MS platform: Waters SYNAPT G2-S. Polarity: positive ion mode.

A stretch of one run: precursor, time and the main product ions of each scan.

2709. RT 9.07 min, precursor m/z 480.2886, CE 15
126.0162	1.00
337.2572	0.84
480.2900	0.51
159.1103	0.41
462.2851	0.35
145.0964	0.32
319.2507	0.29
195.1114	0.28
177.1208	0.25
328.2628	0.24

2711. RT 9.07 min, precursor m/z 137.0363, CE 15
96.9542	1.00

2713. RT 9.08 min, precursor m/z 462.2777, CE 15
462.2799	1.00
337.2557	0.60
319.2452	0.58
126.0159	0.45
183.1124	0.30
227.1410	0.30
338.2584	0.28
209.1300	0.24
199.1465	0.20
159.1101	0.18

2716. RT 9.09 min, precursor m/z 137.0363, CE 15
98.9539	1.00
96.9533	0.67
120.0709	0.37

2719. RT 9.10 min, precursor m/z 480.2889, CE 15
460.1436	1.00
337.9510	0.97
462.2801	0.89
337.2579	0.84
183.1132	0.80
355.2700	0.70
319.2440	0.52
91.0469	0.51
185.1296	0.36
199.1433	0.35

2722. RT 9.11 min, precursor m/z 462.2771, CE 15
462.2789	1.00
209.1305	0.63
126.0154	0.53
319.2426	0.51
337.2572	0.47
183.1125	0.32
159.1118	0.29
143.0794	0.24
185.1277	0.23
157.0961	0.19

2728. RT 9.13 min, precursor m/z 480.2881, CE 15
462.2752	1.00
367.9154	0.68
397.8434	0.65
463.2812	0.64
470.5318	0.44
274.2665	0.41
126.0165	0.36
337.2579	0.34
338.2641	0.30
213.1604	0.24

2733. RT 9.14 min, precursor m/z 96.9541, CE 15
62.3215	1.00

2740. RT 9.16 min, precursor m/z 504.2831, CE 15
504.2847	1.00
486.2674	0.04
487.2693	0.01
422.2462	0.01
468.2550	0.01
406.2483	0.01
450.2411	0.01
424.2610	0.01
407.2534	0.01

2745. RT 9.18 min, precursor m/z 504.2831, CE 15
504.2844	1.00
486.2647	0.03
422.2454	0.01
406.2431	0.01
450.2349	0.01

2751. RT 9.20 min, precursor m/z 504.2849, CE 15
504.2843	1.00
486.2610	0.02
486.2735	0.01
487.2689	0.01
468.2509	0.01
422.2409	0.01
406.2474	0.01
450.2386	0.01

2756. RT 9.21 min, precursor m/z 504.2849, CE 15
504.2846	1.00
486.2655	0.04
468.2513	0.01
450.2434	0.01
406.2479	0.01
424.2602	0.01
422.2454	0.01
487.2744	0.01
